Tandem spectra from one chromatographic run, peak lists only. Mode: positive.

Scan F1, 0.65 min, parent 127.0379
127.040 100
84.959 20
81.044 8
109.028 6
97.066 6

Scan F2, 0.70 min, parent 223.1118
176.108 100
120.081 12
158.094 8
119.072 7
177.108 4
223.116 4
118.064 3
136.932 2

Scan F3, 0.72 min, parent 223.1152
176.108 100
158.097 14
177.111 13
119.074 9
118.065 8
120.080 8
223.115 4
176.075 4
131.054 3
79.055 2
130.069 2
144.079 2
154.943 2

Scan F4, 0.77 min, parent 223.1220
176.107 100
177.112 12
119.073 10
158.093 8
120.080 6
117.069 4
159.101 4
107.048 4
118.068 4
159.965 4
103.045 3
154.944 2
84.952 2
102.966 2
130.065 2

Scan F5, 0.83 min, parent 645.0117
474.405 100
508.032 73
373.114 71
542.230 71
473.562 69
589.221 69
248.063 67
366.885 67
466.152 67
557.088 62
466.868 58
515.582 58
532.852 58
280.088 56
297.112 56
497.426 56
549.103 56
445.824 53
378.089 51
357.307 49
361.897 49
531.161 49
544.633 49
568.044 49
381.905 47
439.502 47
171.077 44
576.472 44

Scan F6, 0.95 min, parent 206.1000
188.071 100
146.060 25
118.064 13
189.076 12
144.082 11
159.093 9
132.083 7
206.101 3
147.059 3
142.066 3
143.074 3
170.059 2

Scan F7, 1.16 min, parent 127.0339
84.960 100
109.027 34
102.972 30
120.980 28
98.983 22
108.045 19
105.019 17
84.044 16
92.016 16
113.021 13
80.036 11

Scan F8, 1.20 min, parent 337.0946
192.103 100
130.064 36
314.957 21
186.928 20
257.056 20
276.033 20
135.074 19
330.852 19
155.002 15
163.057 15
313.041 15
156.080 14
277.040 14
279.110 14
301.012 14
206.986 13
294.006 13
238.062 13
158.028 12
142.120 12
333.201 12
177.053 11
271.083 11
84.042 11
164.033 11
334.914 11
275.835 10
332.867 10

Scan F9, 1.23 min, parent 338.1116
338.109 100
192.106 37
331.217 30
313.210 17
334.081 15
135.071 15
133.051 13
264.937 11
328.151 10
143.083 9
173.129 9
213.222 9
244.991 9
249.141 9
267.916 9
316.872 9
223.080 8
235.142 8
218.112 8
193.100 7
327.712 7
256.972 7
147.045 6
162.067 6
261.009 6
313.053 6
334.791 6

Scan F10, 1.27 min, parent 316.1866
149.060 100
140.070 30
150.057 15
161.096 9
284.085 9
109.036 8
268.955 7
210.993 7
314.108 7
237.023 7
281.067 7
164.983 6
105.032 6
268.110 6
299.155 5
215.202 5
301.102 5
314.203 5
109.108 5
174.026 5
231.089 5
281.149 5
248.874 5
261.955 5
300.108 5
239.127 5
293.056 5
208.974 4

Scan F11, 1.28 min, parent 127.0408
84.958 100
127.039 64
109.030 17
98.987 10
116.923 7
83.067 7
74.974 5
102.967 5

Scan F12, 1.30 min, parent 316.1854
149.060 100
140.069 17
150.054 14
153.054 12
314.202 10
259.037 9
293.054 9
157.101 9
253.159 8
105.033 7
209.013 7
235.909 7
177.040 7
194.082 7
276.924 7
312.994 7
210.010 6
308.924 6
148.076 6
154.942 6
196.067 6
202.893 6
265.057 6
298.165 6
261.065 6
264.241 6
110.060 6
293.902 6

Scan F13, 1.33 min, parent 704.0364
644.012 100
645.010 16
625.286 11
458.369 10
397.446 10
610.447 10
495.941 9
631.873 9
390.464 9
445.881 9
367.357 8
612.989 8
394.829 8
415.010 8
566.954 8
269.852 8
371.448 8
602.035 8
655.120 8
280.907 7
590.538 7
641.005 7
588.905 7
536.060 6
604.425 6
627.400 6
267.269 6
633.372 6

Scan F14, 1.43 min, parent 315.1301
149.061 100
105.034 22
184.985 9
293.905 9
292.914 8
130.998 7
227.986 7
268.951 7
305.944 7
99.055 7
129.023 7
133.147 7
219.021 7
250.935 6
253.905 6
268.095 6
150.061 6
277.157 6
157.095 5
175.108 5
180.076 5
193.036 5
217.046 5
258.816 5
278.940 5
210.913 5
162.922 4
198.110 4

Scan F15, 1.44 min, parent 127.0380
127.039 100
84.959 38
120.942 8
123.993 7
122.039 6
99.045 6
102.972 6
109.024 6

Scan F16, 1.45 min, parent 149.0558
130.086 100
84.956 77
120.030 62
146.040 43
121.077 38

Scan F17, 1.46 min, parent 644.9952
478.925 100
263.914 84
480.924 76
544.474 73
466.489 71
588.362 71
603.127 62
439.522 60
510.957 58
324.021 56
511.960 56
335.088 53
520.654 53
545.961 53
336.007 51
392.768 51
506.478 49
563.758 49
522.907 47
623.017 47
587.039 44
270.938 42
325.113 42
539.548 42
548.818 42
339.214 40
434.857 40
455.856 40

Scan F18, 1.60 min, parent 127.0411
127.038 100
84.959 25
109.025 14
110.054 12
102.970 10
120.969 5

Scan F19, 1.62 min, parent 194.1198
194.118 100
135.043 56
83.082 9
182.038 9
136.049 8
145.068 7
149.030 7
179.928 7
154.962 7
134.999 6
188.957 6

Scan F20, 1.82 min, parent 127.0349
127.039 100
84.960 46
84.047 16
108.038 7
111.991 6
110.056 6

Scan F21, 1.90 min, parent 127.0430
84.959 100
82.069 21
101.055 17
82.051 16
121.990 14
81.032 12
108.030 12
97.985 11
110.031 10
87.947 9

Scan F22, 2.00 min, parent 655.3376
655.331 100
265.085 23
337.107 15
156.076 13
494.297 12
605.225 11
464.257 11
406.842 11
431.248 11
370.955 10
652.455 10
496.534 10
497.864 10
525.794 10
626.295 10
340.006 10
161.020 9
149.046 9
514.565 9
626.730 9
533.921 9
595.663 9
461.853 8
636.470 8
145.011 8
615.938 8
163.081 8
334.098 8

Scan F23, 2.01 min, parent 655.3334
655.333 100
265.087 27
266.092 22
338.105 15
126.057 13
546.304 13
156.073 12
300.902 11
581.272 11
572.116 11
418.237 10
449.247 10
491.531 10
421.038 10
574.450 10
585.131 10
119.046 9
309.211 9
319.095 9
587.204 9
215.143 9
486.807 9
171.041 9
252.119 9
442.362 9
651.531 9
313.144 8
214.925 8

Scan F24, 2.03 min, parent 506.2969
506.297 100
126.053 16
312.188 14
215.142 11
267.024 9
266.150 8
145.052 7
140.035 7
81.033 7
98.061 7
186.079 7
164.078 6
253.026 6
469.650 6
340.172 6
116.068 6
416.450 6
310.990 5
334.856 5
346.022 5
130.050 5
258.816 5
330.195 5
377.136 5
168.124 5
310.110 5
367.201 5
182.078 5

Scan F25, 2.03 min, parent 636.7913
204.087 100
138.053 45
186.081 37
168.063 24
126.054 22
331.223 16
590.312 16
233.129 15
144.070 13
555.536 13
261.122 13
433.650 12
564.606 12
575.230 11
634.368 11
196.066 10
360.193 10
444.232 10
116.077 10
481.181 10
494.090 10
616.503 10
478.270 10
287.104 9
151.034 9
347.063 9
545.266 9
272.997 8

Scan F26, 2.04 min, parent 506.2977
506.297 100
409.251 15
312.192 7
195.112 6
313.195 4
215.104 3
197.135 3
465.205 3
417.117 3
336.975 3
423.433 3
464.965 3
154.932 3
264.839 3
305.978 3
333.986 3
332.967 3
417.929 3
271.135 3
288.070 3
311.058 3
125.993 3
163.055 3
188.940 3
215.144 3
188.034 3
340.709 3
166.124 2

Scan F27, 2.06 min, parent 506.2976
506.297 100
215.139 36
312.186 23
409.249 15
126.057 11
313.196 7
294.976 6
195.113 6
253.167 5
312.945 4
468.173 4
310.175 4
213.129 4
398.974 4
215.066 4
216.143 4
426.752 4
196.115 4
204.088 3
405.207 3
351.728 3
437.848 3
167.111 3
241.088 3
257.916 3
364.900 3
413.319 3
471.959 3

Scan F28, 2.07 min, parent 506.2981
506.297 100
312.193 28
215.138 20
409.243 13
195.113 8
390.993 6
123.060 4
216.145 4
126.054 4
396.468 4
503.247 4
185.164 4
457.366 3
224.954 3
349.064 3
486.790 3
161.004 3
233.114 3
487.906 3
213.028 3
449.524 3
463.138 3
84.080 3
215.112 3
445.174 3
449.741 3
217.149 3
315.130 3

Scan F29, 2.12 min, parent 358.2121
142.123 100
358.211 87
156.077 29
143.127 19
352.197 13
86.060 10
110.070 8
274.155 8
126.059 7
215.135 5
162.057 5
351.888 5
356.209 5
296.027 5
163.076 5
255.144 5
216.143 5
239.179 5
292.327 5
312.196 5
337.210 4
149.107 4
160.091 4
195.113 4
282.923 4
124.113 4
228.926 4
295.942 4

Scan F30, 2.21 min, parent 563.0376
293.015 100
294.019 22
292.973 10
311.038 9
453.272 6
163.038 6
292.863 5
469.986 5
488.961 5
548.068 5
101.072 5
285.122 5
295.013 5
308.984 5
526.913 5
248.164 4
366.942 4
490.518 4
256.065 4
280.881 4
408.483 4
473.471 4
273.019 4
290.921 4
317.042 4
317.092 4
156.012 4
164.051 4

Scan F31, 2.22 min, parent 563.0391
293.016 100
294.018 12
311.020 11
271.031 7
156.014 5
211.042 4
345.007 4
169.119 3
295.024 3
505.039 3
364.006 3
532.835 3
244.100 3
470.436 3
526.455 3
560.225 3
200.009 3
295.108 3
337.073 3
219.030 3
247.086 3
115.093 2
559.200 2
507.088 2
537.507 2
388.920 2
400.106 2
197.016 2

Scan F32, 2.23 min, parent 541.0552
271.033 100
156.012 57
273.029 12
158.013 10
157.009 8
270.988 7
476.210 5
97.899 5
216.105 4
272.038 4
511.976 4
359.109 4
403.401 4
409.229 4
271.956 4
345.977 4
211.143 4
421.499 4
145.003 3
189.043 3
413.662 3
519.962 3
271.999 3
345.086 3
405.894 3
531.001 3
421.959 3
128.054 3

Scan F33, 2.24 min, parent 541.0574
271.033 100
156.011 58
273.027 13
108.040 10
272.033 10
157.013 8
516.510 8
326.987 7
205.042 7
425.352 7
197.125 7
376.805 7
129.101 7
232.004 7
500.352 6
231.122 6
293.014 6
116.027 6
441.969 6
447.008 6
503.887 6
271.121 6
364.036 6
177.095 5
507.482 5
158.010 5
219.018 5
350.112 5

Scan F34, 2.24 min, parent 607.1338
337.106 100
338.111 25
271.032 12
352.097 9
294.011 8
337.053 8
163.039 7
301.108 6
338.202 6
339.108 6
603.953 6
533.212 5
548.961 5
353.845 5
397.045 5
330.006 5
392.903 5
443.042 5
127.033 5
388.228 5
130.044 5
310.960 4
550.645 4
595.730 4
186.074 4
261.108 4
314.039 4
497.124 4

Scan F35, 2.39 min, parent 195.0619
135.043 100
171.125 26
188.009 25
190.966 25
190.014 22
126.973 21
184.032 20
170.970 19
192.948 19
191.117 17
145.014 15
178.010 15
165.007 14
123.056 12
172.953 12
173.062 12

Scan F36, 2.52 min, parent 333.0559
303.051 100
149.061 31
149.079 18
158.996 15
312.874 13
304.051 12
225.018 11
257.086 11
171.069 11
237.021 10
293.076 10
254.179 10
162.062 9
118.087 9
122.037 9
140.073 9
193.124 9
150.064 9
302.045 8
316.172 8
189.005 8
127.040 8
305.024 8
150.125 8
227.105 8
305.057 8
151.091 7
309.053 7

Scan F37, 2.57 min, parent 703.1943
162.056 100
208.063 42
703.185 31
190.051 27
316.085 23
644.005 23
352.105 15
163.059 13
209.065 13
298.067 12
334.102 12
367.148 11
631.232 10
204.069 9
506.120 9
151.056 9
228.055 9
233.033 9
601.157 9
258.081 9
270.081 9
481.158 9
308.011 8
667.178 8
136.072 8
279.166 8
283.089 8
306.122 8

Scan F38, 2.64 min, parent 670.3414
204.088 100
138.054 28
622.032 24
168.064 21
545.290 15
126.054 15
205.096 14
144.066 10
199.113 9
186.077 8
204.053 8
610.641 7
171.111 6
294.176 6
559.453 6
546.290 6
209.786 5
154.817 5
217.081 5
86.095 5
555.449 5
198.063 5
495.984 5
366.139 5
601.128 5
425.286 5
507.332 5
606.945 5

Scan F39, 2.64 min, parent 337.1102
142.125 100
335.220 35
308.064 31
86.096 30
301.328 28
196.032 27
81.035 27
143.135 27
257.040 27
331.232 27
209.138 25
81.069 24
309.892 24
299.098 23
296.001 21
230.934 20
203.048 19
274.123 19
335.031 19
281.950 19
176.031 18
184.917 18
215.136 18
259.243 18
332.218 18
256.991 17
281.185 17
314.207 16

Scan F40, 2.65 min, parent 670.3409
204.087 100
622.036 29
205.095 22
186.077 20
545.303 14
126.054 14
168.061 9
407.163 9
668.659 8
138.056 8
425.268 6
173.989 6
268.076 6
383.060 6
501.146 5
564.905 5
626.094 5
249.131 5
248.994 5
464.038 5
312.195 5
517.059 5
576.532 5
122.066 5
220.008 5
473.508 5
247.928 5
355.053 5

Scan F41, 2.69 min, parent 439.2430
292.201 100
147.043 93
204.100 92
439.248 66
275.181 29
221.129 24
293.211 22
119.049 17
148.047 16
276.192 13
201.061 12
420.223 11
215.027 10
309.944 10
402.131 10
149.053 10
258.809 10
287.011 10
295.080 10
155.119 9
218.129 9
294.210 9
110.059 9
242.114 9
242.165 9
303.974 9
393.790 9
140.984 9

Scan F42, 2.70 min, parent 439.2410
147.044 100
292.202 78
204.102 77
439.246 44
293.206 29
275.176 25
119.048 10
221.131 10
148.048 8
177.052 7
423.164 6
294.186 6
203.118 6
324.074 5
323.087 5
265.049 5
171.001 5
207.116 5
297.031 5
205.103 4
201.061 4
158.996 4
423.206 4
279.182 4
202.954 4
237.056 4
390.931 4
140.068 4

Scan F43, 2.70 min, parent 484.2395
322.208 100
177.052 97
234.110 67
163.038 55
305.176 53
323.220 37
145.032 36
127.043 34
476.798 31
291.179 29
153.127 29
304.203 26
445.209 26
309.205 26
377.994 25
462.690 25
475.573 25
119.050 24
220.098 23
347.653 23
354.953 23
110.068 22
306.069 22
318.106 22
380.914 22
136.003 21
174.920 20
220.998 20

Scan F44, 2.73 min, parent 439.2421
147.045 100
292.203 73
439.243 60
204.103 52
275.174 26
323.091 22
201.058 17
205.109 14
119.048 14
256.063 11
293.205 11
422.160 9
221.129 9
291.065 8
203.117 7
148.047 7
276.180 6
394.167 4
294.166 4
222.130 4
265.080 3
274.195 3
422.208 3
324.093 3
327.765 3
297.106 3
298.104 3
169.100 3

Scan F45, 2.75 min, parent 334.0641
316.123 100
172.029 82
171.007 78
287.981 71
293.056 71
313.221 69
114.101 64
147.116 64
263.005 62
280.122 62
132.081 60
272.921 60
150.063 58
334.059 58
258.961 56
149.063 53
162.053 53
204.150 53
248.100 53
259.074 53
311.924 53
191.139 51
144.084 49
152.059 49
265.019 49
309.185 47
195.046 44
277.041 44

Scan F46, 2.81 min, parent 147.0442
147.044 100
119.048 40
91.053 17
118.907 5
118.040 4
104.031 3

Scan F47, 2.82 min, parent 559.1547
162.055 100
190.052 41
208.059 28
334.098 22
559.157 15
438.692 11
345.029 9
262.073 9
241.061 8
556.128 8
410.951 8
285.907 7
358.168 7
447.658 7
163.057 7
205.999 7
535.638 7
97.028 7
121.063 7
387.970 7
263.160 6
335.097 6
181.052 6
191.060 6
263.908 6
412.138 6
204.102 6
374.073 6

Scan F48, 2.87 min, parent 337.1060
337.106 100
176.105 13
255.065 5
223.107 5
335.204 4
152.065 3
320.899 3
120.083 3
160.073 3
310.969 3
316.069 3
133.103 3
290.937 3
261.156 2
164.987 2
193.038 2
246.979 2
158.099 2
177.114 2
100.021 2
177.019 2
233.163 2
295.998 2
177.056 2
193.017 2
240.936 2
257.068 2
334.004 2

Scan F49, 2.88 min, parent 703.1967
162.055 100
703.195 65
208.063 23
644.010 20
621.977 13
352.087 13
462.007 13
357.076 12
255.065 12
270.078 12
602.029 11
527.227 10
491.172 10
488.332 9
233.899 9
147.043 9
359.249 9
597.640 9
209.072 9
487.115 9
545.167 9
612.826 9
579.193 8
247.089 8
458.748 8
271.126 8
524.215 8
525.599 8

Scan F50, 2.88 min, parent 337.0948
176.108 100
143.071 26
260.033 26
255.064 19
263.008 19
214.126 17
300.884 17
150.967 16
285.030 16
285.135 16
166.012 15
175.083 15
331.208 15
120.077 14
177.010 14
207.104 14
323.927 14
174.994 13
206.974 13
256.215 13
271.099 13
294.143 13
129.077 12
173.023 12
237.075 12
287.048 12
170.967 12
223.106 12

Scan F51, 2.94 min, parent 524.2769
524.275 100
177.055 38
128.107 26
147.043 19
378.242 18
348.229 17
441.201 12
178.061 12
145.028 9
305.136 7
422.906 7
275.174 7
362.897 7
442.206 6
129.110 6
233.130 6
337.105 5
246.885 5
197.164 5
467.005 5
478.921 5
179.063 5
298.178 5
86.096 4
234.112 4
383.971 4
473.514 4
265.149 4

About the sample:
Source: Homo sapiens
Mass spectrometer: impact
Study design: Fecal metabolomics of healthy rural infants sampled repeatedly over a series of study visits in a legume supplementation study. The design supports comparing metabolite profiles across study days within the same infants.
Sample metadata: material: feces; method: C18 reverse phase, ESI positive, Maxis Impact HD; clinical group: healthy; extract: ethanol-water (9:1); time: day 12
Project: Malawi Legume Study
